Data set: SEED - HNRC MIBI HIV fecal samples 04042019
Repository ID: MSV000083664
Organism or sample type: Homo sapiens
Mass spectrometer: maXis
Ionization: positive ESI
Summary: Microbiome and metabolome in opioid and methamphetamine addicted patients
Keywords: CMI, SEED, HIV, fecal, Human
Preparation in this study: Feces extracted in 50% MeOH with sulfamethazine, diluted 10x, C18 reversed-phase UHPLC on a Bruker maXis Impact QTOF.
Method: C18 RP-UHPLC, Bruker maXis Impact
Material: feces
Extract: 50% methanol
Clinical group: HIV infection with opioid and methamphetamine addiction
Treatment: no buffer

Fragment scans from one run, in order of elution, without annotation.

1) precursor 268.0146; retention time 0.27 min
strong (>30%): 131.0001
medium (5-30%): 177.0063 149.0119 137.0445 136.9298 136.0616 132.0036 123.0745 122.0690 116.0694 112.9890 110.0705 98.9736
weak (<5%): 220.0504 195.0799 195.0186 174.9887 154.9420 153.0371 152.0577 150.0542 149.1040 146.0433 145.0505 142.0356 135.0454 135.0284 125.0683 100.9897 95.0593 86.0934 84.0782 82.9818 81.0460 81.0340 70.0641

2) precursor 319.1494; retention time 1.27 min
strong (>30%): 191.1028
medium (5-30%): 319.1503 301.1407 259.1179 226.1164 208.0785 192.1031 190.0697 174.0750 150.0619 143.1180
weak (<5%): 317.2085 317.1325 162.0762 159.0937 149.0885 109.0478

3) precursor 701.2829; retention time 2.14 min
strong (>30%): 701.2842
medium (5-30%): 644.0144
weak (<5%): 683.2860

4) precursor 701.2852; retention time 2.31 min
strong (>30%): 701.2859
medium (5-30%): 644.0103
weak (<5%): 684.2740

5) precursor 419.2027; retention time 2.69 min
strong (>30%): 301.1388 191.1032 189.0872
medium (5-30%): 417.1833 327.1535 307.1499 305.1340 302.1460 289.1430 287.1245 285.1416 249.1113 247.1318 241.1173 218.1204 217.1189 215.1059 212.1159 210.0853 207.0977 201.1221 192.1030 192.0765 190.0907 177.0880 173.1292 164.0798 151.0714 143.1177 138.0626 136.0764 136.0507 129.1028 120.0789 110.0693 86.0967

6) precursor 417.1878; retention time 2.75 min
strong (>30%): 301.1398 191.1029
medium (5-30%): 417.1870 399.1769 327.1556 302.1429 289.1402 241.1190 217.1188 192.1055
weak (<5%): 400.1792 263.1241 253.1187 245.1131 218.1210 117.0529 99.0427

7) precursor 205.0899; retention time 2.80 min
strong (>30%): 189.0418 161.0639 145.0161 139.0506 100.9899
medium (5-30%): 205.0893 183.0781 181.0399 163.0265 142.9977 126.0430 124.9892 119.0001 117.0373 113.0346 104.0308
weak (<5%): 187.0278 174.0726 171.0318 152.0571 146.0194 120.0794 101.9918 98.9745 95.0238 82.9781 73.0111

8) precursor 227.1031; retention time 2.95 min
strong (>30%): 207.0529 189.0422 163.0272 161.0635 145.0163 139.0505 100.9900
medium (5-30%): 227.1026 205.0899 190.0461 187.0255 183.0764 181.0380 152.0570 142.9999 126.0429 124.9896 118.9999 117.0369 113.0353
weak (<5%): 215.0582 208.0583 193.0357 174.0709 171.0324 162.0628 159.0298 149.0097 148.0549 146.0203 130.0456 115.0044 110.0577 104.0291 98.9744 82.9792

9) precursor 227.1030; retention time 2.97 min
strong (>30%): 189.0425 163.0269 161.0635 145.0164 139.0505 100.9902
medium (5-30%): 227.1033 207.0526 205.0901 183.0766 181.0371 152.0565 148.0553 143.0015 126.0418 124.9909 119.0005 117.0362
weak (<5%): 225.0661 215.0562 208.0570 190.0445 174.0714 171.0314 164.0312 162.0704 161.0157 149.0117 147.0481 146.0172 140.0494 138.0426 112.9873 104.0290 98.9745 82.9792

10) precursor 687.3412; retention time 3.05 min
strong (>30%): 687.3414
medium (5-30%): 685.3461 684.3425
weak (<5%): 525.2906 230.1152 217.1170 215.1359 201.1219 159.0888

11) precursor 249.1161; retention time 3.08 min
strong (>30%): 249.1161 233.0687 227.1028 207.0529 189.0425 183.0765 163.0270 161.0638 145.0159 139.0509 100.9895
medium (5-30%): 234.0717 215.0590 205.0902 196.0858 190.0466 187.0260 181.0371 174.0710 152.0582 148.0560 143.0016 126.0415 119.0007 117.0373
weak (<5%): 231.0546 218.0961 208.0583 171.0315 164.0342 163.0594 149.0092 146.0190 124.9902 115.0041 111.0402

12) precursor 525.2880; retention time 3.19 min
strong (>30%): 525.2891
weak (<5%): 271.1286

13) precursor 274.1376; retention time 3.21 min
strong (>30%): 234.0726 233.0697 190.0458 189.0415 183.0773 163.0268 161.0635 145.0157 100.9905
medium (5-30%): 272.1327 251.0804 237.0623 235.0730 231.0553 227.1017 208.0585 207.0523 205.0883 195.0589 193.0631 191.0440 184.0728 181.0366 175.0529 174.0705 164.0305 152.0598 151.0342 149.0131 148.0564 146.0204 139.0515 117.0377 111.0408 107.0076 101.9948

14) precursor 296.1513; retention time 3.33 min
strong (>30%): 294.1462 234.0716 233.0675 190.0462 189.0403 145.0170
medium (5-30%): 278.0989 277.0959 251.0806 232.1741 208.0538 207.0532 206.0958 196.0860 195.0618 193.0358 176.0585 175.0560 163.0241 162.0687 149.0087 130.0475 129.1005 120.0813 120.0456 111.0391 107.0513 100.9872 89.0593

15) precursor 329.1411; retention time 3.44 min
strong (>30%): 219.0981 191.1028 133.0846 89.0582
medium (5-30%): 220.0988 192.1051 177.1106 174.0758 150.0636
weak (<5%): 329.1401 287.1440 221.1394 175.0777 173.0774 164.0920 149.0811 134.0460 131.0699 87.0443 73.0269

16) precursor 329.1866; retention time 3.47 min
strong (>30%): 219.0973 191.1032 177.1111 133.0846 89.0585
medium (5-30%): 192.1074 174.0750 150.0639 144.0767
weak (<5%): 303.1411 287.1413 259.1158 221.1340 218.1116 217.1048 199.0858 191.0677 180.1021 176.0821 175.0968 175.0730 173.0776 166.0812 149.0788 136.0750 134.0922 131.0649 90.0597 87.0419 86.0964

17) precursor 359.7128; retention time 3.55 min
strong (>30%): 277.0933 233.0682 207.0538 196.0850 189.0430 177.1100 133.0847 89.0584 86.0944
medium (5-30%): 337.6672 337.1693 321.1228 315.1534 303.1142 287.1409 262.1230 251.0803 240.1116 234.0718 221.1336 218.0973 205.0905 201.0450 199.1797 190.0456 187.1420 166.0870 163.0264 161.0638 146.1155 145.0163 139.0497 111.0405

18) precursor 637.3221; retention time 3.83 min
strong (>30%): 637.3229 344.1712 343.1642
medium (5-30%): 635.3063 513.2430 512.2385 469.2568 345.1758
weak (<5%): 511.2242 510.2237 470.2601 468.2483 346.1825 180.0995

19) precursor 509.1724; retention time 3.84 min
strong (>30%): 509.1714 281.0670
medium (5-30%): 507.1544 427.1956 399.0595 381.0494 371.0762 369.0549 365.0542 355.0735 339.0740 337.0610 329.2011 321.0677 317.0917 301.0930 299.0793 283.0851 281.0985 273.0998 255.0907 242.9534 237.1024 237.0803 219.0903 210.9582 203.0950 202.0826 201.0789 198.9646 192.9463 185.0835 183.0677 180.1014 120.0794 110.9743

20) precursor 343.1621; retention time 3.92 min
strong (>30%): 343.1627 201.0460 166.0764
medium (5-30%): 341.1448 325.1916 217.0705 203.0427 202.0480 197.1091 167.0799 165.0700
weak (<5%): 325.1497 315.1696 307.1786 297.1549 255.1165 218.0750 194.0781 148.0746 96.0768

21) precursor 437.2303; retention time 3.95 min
strong (>30%): 437.2291 327.1915 295.1433
medium (5-30%): 420.2340 328.1942 299.1960 296.1449 228.1105 199.0704 191.1045 180.1025 146.0580 115.0748
weak (<5%): 435.2405 434.2589 329.2017 310.1779 309.1117 291.1679 283.1250 275.1694 229.1150 203.1015 200.0697 173.1248 168.0998 148.0758 136.0754 129.1246 127.1098 126.0915 124.0746 120.0793 109.0992 83.0823 69.0684

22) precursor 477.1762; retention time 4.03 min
strong (>30%): 251.1243 251.0879 151.0715
medium (5-30%): 349.0555 331.0473 267.0822 252.0903 223.0923 220.9719 218.9293 210.9569 202.9610 192.9493 180.0999 169.0836 166.0819 152.0751 86.0969
weak (<5%): 475.3053 379.2149 365.0584 301.1550 301.1036 283.0837 267.1184 265.1064 255.0895 254.9465 249.1088 236.9400 222.9709 203.0981 201.0779 182.0824 171.0283 124.1094

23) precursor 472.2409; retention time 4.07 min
strong (>30%): 180.1007
medium (5-30%): 469.3092 469.2520 348.1681 347.1573 344.1711 303.1681 301.1470 300.1292 251.0876 249.1110 181.1035 168.0651 166.0862 162.1096 143.1054 127.1106 124.0745
weak (<5%): 470.2832 345.1594 325.1480 316.1616 304.1738 302.1093 257.1002 245.1272 221.1030 182.1064 172.0646 151.0690 126.0926 120.0794 109.0993 86.0939 83.0849 81.0668

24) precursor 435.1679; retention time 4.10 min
strong (>30%): 247.0511
medium (5-30%): 249.0479 248.0537 215.0241
weak (<5%): 250.0495 232.0291 197.0598

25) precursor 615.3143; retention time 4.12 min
strong (>30%): 615.3154 613.3003 492.2443 491.2359 490.2305 366.1529 365.1467 202.0828
medium (5-30%): 595.3475 571.3246 506.1962 493.2491 470.2670 446.2416 367.1599 344.1712 343.1672 327.1662 325.1509 322.1629 321.1565 315.1665 313.1518 281.1631 190.0836 148.0724
weak (<5%): 569.3126 489.2198 448.2578 368.1629 345.1781 323.1697 316.1710 282.1638 203.0869 158.0919

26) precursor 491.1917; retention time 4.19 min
strong (>30%): 414.3365 265.1038
medium (5-30%): 415.3401 396.3262 393.2239 345.0608 281.0989 266.1064 237.1088 220.9715 202.9609 183.0980 165.0875
weak (<5%): 473.1819 397.3303 363.0694 267.1097 251.1248 166.0895

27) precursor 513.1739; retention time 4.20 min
strong (>30%): 513.1733
medium (5-30%): 396.3267 385.0526 371.0746 327.0846 242.9537 198.9641
weak (<5%): 511.2635 511.1608 493.2572 493.1746 431.2043 397.3290 387.0598 386.0547 383.2238 372.0786 365.0474 353.1847 353.0645 347.0388 329.0829 328.0866 325.0630 309.0761 303.0791 289.1045 243.9550 224.9435 200.9608 199.9637 180.1025 143.1069 136.0726 125.0938 116.9891

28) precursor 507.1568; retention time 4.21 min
strong (>30%): 507.1570 425.1832 339.0771 321.0680 301.0954 283.0848 265.1038 210.9570 192.9467
medium (5-30%): 383.0663 379.0366 366.0569 365.0558 347.0473 345.0619 315.0746 303.0570 297.0640 284.0861 266.1067 257.1050 239.0949 236.9360 228.9694 218.9274 217.0730 203.0940 201.0791 199.0630 185.0837 181.0517 174.9360 165.0871 154.9652 110.9743 86.0946

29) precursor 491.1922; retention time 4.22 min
strong (>30%): 414.3350 265.1034
medium (5-30%): 415.3388 396.3252 393.2246 345.0610 321.0682 301.0956 283.0860 281.0962 266.1069 249.1090 237.1096 210.9578 202.9594 192.9472 183.0975 165.0876
weak (<5%): 474.3613 473.1763 411.2074 397.3276 383.0663 365.0603 363.0695 339.0786 327.1859 267.1081 251.1230 228.9712 220.9726 201.0773 185.0840 183.0679 174.9376 166.0899

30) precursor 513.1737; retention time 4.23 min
strong (>30%): 513.1735 511.1566 385.0557
medium (5-30%): 493.2488 493.1764 396.3282 386.0544 383.0599 371.0708 369.0551 365.0556 365.0233 364.0254 341.0639 328.0928 327.0824 325.0699 303.0768 283.0847 242.9539 224.9443 198.9610 192.9467
weak (<5%): 414.3330 411.2059 389.1754 387.0495 383.2196 367.0445 301.1355 289.1015 210.9577 201.0766 130.0852 129.1006 124.0739

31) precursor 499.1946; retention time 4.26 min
strong (>30%): 499.1942 497.1785 371.0741 327.0840 198.9636
medium (5-30%): 372.0759 369.0593 328.0896 242.9531
weak (<5%): 416.3506 375.1535 373.0704 353.0653 329.0790 309.0697 289.1032 260.9644 243.9562 224.9442 200.9588 199.9669 191.0986 189.0826 178.9920 127.1113 111.1159

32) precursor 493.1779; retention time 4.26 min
strong (>30%): 493.1766 414.3366 339.0787 321.0674 301.0955 283.0842 281.0687 265.1034 210.9575 201.0783 192.9470 183.0685
medium (5-30%): 491.1635 415.3397 411.2043 409.1928 396.3260 383.0689 371.0754 369.0603 365.0568 327.1824 327.0850 299.0795 255.0906 242.9553 228.9688 221.1057 220.9707 219.0894 203.0941 198.9632 185.0837 174.9365 165.0886 110.9744

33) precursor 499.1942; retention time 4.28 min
strong (>30%): 499.1931 497.1790 371.0742 327.0849 242.9529 198.9641
medium (5-30%): 372.0779 369.0582 328.0878 325.0684
weak (<5%): 416.3528 375.1561 373.0729 370.0641 353.0637 345.1465 329.0822 309.0743 287.0865 260.9645 244.9526 243.9564 224.9427 200.9594 199.9669 191.1004 189.0839 127.1115 111.1150 109.0994

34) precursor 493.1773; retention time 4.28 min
strong (>30%): 493.1751 491.1602 409.1879 371.0715 369.0580 339.0776 321.0677 301.0948 299.0808 283.0838 281.0681 265.1033 210.9576 201.0793 198.9640 192.9469 183.0680
medium (5-30%): 411.2061 365.0569 327.1858 327.0828 325.0670 319.0508 301.0395 265.0755 257.1026 255.0880 242.9523 237.0799 228.9686 220.9696 219.0903 203.0943 185.0843 165.0867 110.9739

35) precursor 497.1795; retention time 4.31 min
strong (>30%): 497.1790 371.0744 325.0684 198.9638
medium (5-30%): 495.1620 369.0587 345.1454 327.0832 242.9535 224.9447
weak (<5%): 494.1719 373.0746 372.0784 370.0643 363.1562 351.0510 328.0906 326.0695 303.1379 301.0945 289.0990 287.0832 283.0814 244.9527 243.9549 203.0953 200.9635 199.9654 192.9462 191.1024 189.0840 178.9942 166.0851 127.1104 111.1147 109.1001

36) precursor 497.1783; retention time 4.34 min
strong (>30%): 497.1776 495.1625 371.0743 369.0587 327.0852 325.0690 242.9544 198.9638
medium (5-30%): 372.0788 370.0613 326.0712 287.0823 224.9430 189.0856 127.1100
weak (<5%): 494.1864 414.3301 375.1514 373.0699 353.0627 351.0462 345.1447 328.0856 309.0693 301.0931 283.0826 210.9575 200.9633 199.9670 191.1013 166.0817 136.0736 111.1174 109.0992

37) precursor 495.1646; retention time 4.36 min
strong (>30%): 495.1621 493.1772 371.0728 369.0588 327.0833 325.0685 242.9540 198.9637 192.9472
medium (5-30%): 411.2027 383.0690 370.0620 365.0564 339.0764 327.1825 326.0737 321.0674 301.0940 283.0834 265.1040 257.1068 228.9679 224.9438 210.9564 203.0970 203.0431 201.0806 191.1009 185.0819 183.0683 180.1002 127.1103
weak (<5%): 303.0560 189.0843 166.0786 110.9736

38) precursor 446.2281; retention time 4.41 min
strong (>30%): 343.1649
medium (5-30%): 429.3224 429.2497 428.3146 345.1815 344.1673 313.1427 301.1470 299.1434 297.1583 285.1626 271.2050 269.1301 266.1283 211.1228 201.0488 191.1024 183.1129 180.1025 168.1001 161.1342 151.1119 137.0466 136.0744 126.0891 124.0740 83.0847
weak (<5%): 430.3336 341.1529 330.1558 298.1620 273.2212 272.2103 255.2110 139.1113 125.0817

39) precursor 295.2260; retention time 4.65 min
strong (>30%): 148.0747
medium (5-30%): 277.2121 165.1250 161.1339 149.0801 135.1171 133.0988 133.0507 130.0661 127.0334 97.0657 93.0691
weak (<5%): 179.1392 151.1077 150.0932 121.0977 119.0820 117.0643 109.0985 108.0831

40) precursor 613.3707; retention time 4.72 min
strong (>30%): 301.1399 293.1833 275.1757 191.1036 168.1005 150.0907
medium (5-30%): 613.3712 611.3525 501.3209 302.1422 295.1908 294.1875 292.1720 276.1790 192.1068 180.1001 169.1046 167.0888 166.0850 151.0938 148.0730
weak (<5%): 610.3323 596.3577 595.3578 485.2473 319.1675 291.1718 283.1288 273.1594 255.1303 181.1047 170.1084 150.0652 129.1026 108.0782 84.0793
